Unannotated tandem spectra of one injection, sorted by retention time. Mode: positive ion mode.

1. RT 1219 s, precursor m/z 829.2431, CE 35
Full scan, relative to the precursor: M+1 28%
above 40% of base peak: m/z 754.383
10-40%: m/z 755.479
below 10%: m/z 592.304	574.431	648.242	303.133	811.375	593.085	768.136	666.357

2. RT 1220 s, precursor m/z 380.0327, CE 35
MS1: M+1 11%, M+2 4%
above 40% of base peak: m/z 311.926

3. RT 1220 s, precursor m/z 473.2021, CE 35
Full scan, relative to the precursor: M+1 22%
above 40% of base peak: m/z 207.179	454.899
10-40%: m/z 454.163	249.016	225.104	149.143	189.201	437.079
below 10%: m/z 230.987	296.968	429.370	448.221	392.251	341.290

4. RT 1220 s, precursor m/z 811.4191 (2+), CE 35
above 40% of base peak: m/z 736.897	680.504
10-40%: m/z 788.310	1165.553	679.895	722.761
below 10%: m/z 666.297	1222.519	1164.526	793.597	789.135	1066.422	1166.588	802.018

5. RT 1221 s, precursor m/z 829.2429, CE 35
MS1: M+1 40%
above 40% of base peak: m/z 754.372	755.443
10-40%: m/z 303.153
below 10%: m/z 769.407	666.389	797.312	810.878	811.932	683.316	465.081	391.926	538.424	574.249	635.385

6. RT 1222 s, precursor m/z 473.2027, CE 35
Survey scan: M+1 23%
above 40% of base peak: m/z 207.168	454.865
10-40%: m/z 437.003	249.025	189.197
below 10%: m/z 453.895	224.966	429.200	412.983	213.089	411.297	161.129	246.966	419.123

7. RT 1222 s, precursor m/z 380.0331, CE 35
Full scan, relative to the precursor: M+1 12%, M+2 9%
above 40% of base peak: m/z 311.898

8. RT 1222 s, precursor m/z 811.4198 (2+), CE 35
above 40% of base peak: m/z 736.775	680.229
10-40%: m/z 737.465	1165.520	722.916	681.076	788.297
below 10%: m/z 1164.480	793.630	666.135	788.969	1066.423	1222.490	1166.548

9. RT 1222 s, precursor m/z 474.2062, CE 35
above 40% of base peak: m/z 456.253	455.438	308.175	208.157	207.031
10-40%: m/z 437.939	430.342	462.170	354.188	375.017	266.092	424.861	351.946	212.809

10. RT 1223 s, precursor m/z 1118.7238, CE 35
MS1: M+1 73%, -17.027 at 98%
above 40% of base peak: m/z 959.017	728.809	1074.017	646.040	1058.087	776.532	794.325	481.499	921.177
10-40%: m/z 792.719	909.174	1068.134	471.279	1010.649

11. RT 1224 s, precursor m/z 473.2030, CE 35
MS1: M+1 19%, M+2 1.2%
above 40% of base peak: m/z 207.178	454.934
10-40%: m/z 436.913	249.090	454.103
below 10%: m/z 189.089	227.010	429.254	231.056	342.294	413.382	247.120	225.007	419.473

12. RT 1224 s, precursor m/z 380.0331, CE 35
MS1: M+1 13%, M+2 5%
above 40% of base peak: m/z 311.968

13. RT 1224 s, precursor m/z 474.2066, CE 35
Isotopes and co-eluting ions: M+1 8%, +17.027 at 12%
above 40% of base peak: m/z 414.259	455.941
10-40%: m/z 208.150	469.330	207.212	345.325	308.235	437.995	464.803	178.814	365.867	245.248	430.037	387.305

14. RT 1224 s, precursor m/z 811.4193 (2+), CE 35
above 40% of base peak: m/z 736.811	680.255
10-40%: m/z 737.527	788.466	1165.553	722.995	680.942	666.255
below 10%: m/z 793.628	1164.488	1222.486	1166.561	1066.484	666.920

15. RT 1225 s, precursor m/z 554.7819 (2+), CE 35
above 40% of base peak: m/z 548.189	691.136	632.592	536.159
10-40%: m/z 457.240	473.073	537.245	526.559	514.804	451.888	469.630	576.200	539.288	748.691

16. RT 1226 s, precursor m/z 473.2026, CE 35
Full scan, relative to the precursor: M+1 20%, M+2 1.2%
above 40% of base peak: m/z 207.120	454.491	455.202
10-40%: m/z 437.146	189.146	249.127
below 10%: m/z 224.831	149.090	436.259	231.073	429.197	342.050	419.114	393.339

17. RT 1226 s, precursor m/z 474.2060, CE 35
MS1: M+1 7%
above 40% of base peak: m/z 414.387	456.195
10-40%: m/z 345.115	207.156	375.256
below 10%: m/z 438.019	208.237	430.161	273.232	167.054	419.509	385.291	222.027	368.382

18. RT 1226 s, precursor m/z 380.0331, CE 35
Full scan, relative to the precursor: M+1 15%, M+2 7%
above 40% of base peak: m/z 311.959

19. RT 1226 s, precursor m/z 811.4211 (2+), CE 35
above 40% of base peak: m/z 736.932
10-40%: m/z 680.700	788.518	1165.495	680.029	722.873	666.251	793.686
below 10%: m/z 1164.460	1066.545	737.900	1166.556	1222.565	802.008

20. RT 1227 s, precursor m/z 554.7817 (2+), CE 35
above 40% of base peak: m/z 538.496	691.217	457.559	392.305	534.146	622.697	543.158
10-40%: m/z 536.207	702.557	726.104	511.357	427.780	391.488	451.592

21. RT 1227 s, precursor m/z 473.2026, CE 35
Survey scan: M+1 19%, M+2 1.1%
above 40% of base peak: m/z 207.080	455.010
10-40%: m/z 436.990	249.004	454.262	189.185	230.893	149.132
below 10%: m/z 453.469	224.998	245.284	147.161	411.176	161.153

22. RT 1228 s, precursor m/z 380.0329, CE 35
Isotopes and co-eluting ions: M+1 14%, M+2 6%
above 40% of base peak: m/z 311.902

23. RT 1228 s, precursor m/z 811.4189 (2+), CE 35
above 40% of base peak: m/z 736.914
10-40%: m/z 680.261	788.555	1165.485	680.970	793.675	722.856
below 10%: m/z 666.118	1164.537	1166.452	1222.529	1066.451	737.924	728.235

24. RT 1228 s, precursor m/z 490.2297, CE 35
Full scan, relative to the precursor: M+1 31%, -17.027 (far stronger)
above 40% of base peak: m/z 430.351
10-40%: m/z 472.389
below 10%: m/z 412.328	383.421	473.468	359.201

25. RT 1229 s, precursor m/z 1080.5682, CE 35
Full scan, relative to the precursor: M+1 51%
above 40% of base peak: m/z 1030.276	412.311	1048.413
10-40%: m/z 430.301	574.314	918.025
below 10%: m/z 1061.978	881.973	886.268	916.178	1002.372	384.386	900.326	428.144

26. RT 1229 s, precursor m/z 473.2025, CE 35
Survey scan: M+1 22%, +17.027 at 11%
above 40% of base peak: m/z 207.129	455.007
10-40%: m/z 454.089	189.182	342.089	436.980	245.196	344.266	247.016
below 10%: m/z 411.265	231.180	417.475	443.091	225.227

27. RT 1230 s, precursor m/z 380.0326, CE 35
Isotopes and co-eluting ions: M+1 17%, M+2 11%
above 40% of base peak: m/z 311.929

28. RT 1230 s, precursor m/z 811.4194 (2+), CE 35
above 40% of base peak: m/z 736.768	680.244
10-40%: m/z 737.500	788.519	1165.547	680.993	666.248	722.765	793.628	1222.569
below 10%: m/z 1164.502	1066.466	723.571	1065.518

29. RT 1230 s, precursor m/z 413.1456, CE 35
above 40% of base peak: m/z 395.323	345.118
10-40%: m/z 381.282	288.170	369.129	383.304	326.942
below 10%: m/z 284.710	405.223	301.246	389.941	344.005	385.183	371.334

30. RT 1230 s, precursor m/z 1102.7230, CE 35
above 40% of base peak: m/z 666.333	665.245
10-40%: m/z 1084.612	648.311	485.246	486.234	1044.509	893.451	647.275	892.466	989.410
below 10%: m/z 608.221	1074.473	971.430

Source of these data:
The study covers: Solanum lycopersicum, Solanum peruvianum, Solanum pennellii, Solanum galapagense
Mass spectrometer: LTQ-FT (Thermo Fisher Scientific)
Run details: tissue: fruit; cultivar: Furikoma; organism: Solanum lycopersicum
Project: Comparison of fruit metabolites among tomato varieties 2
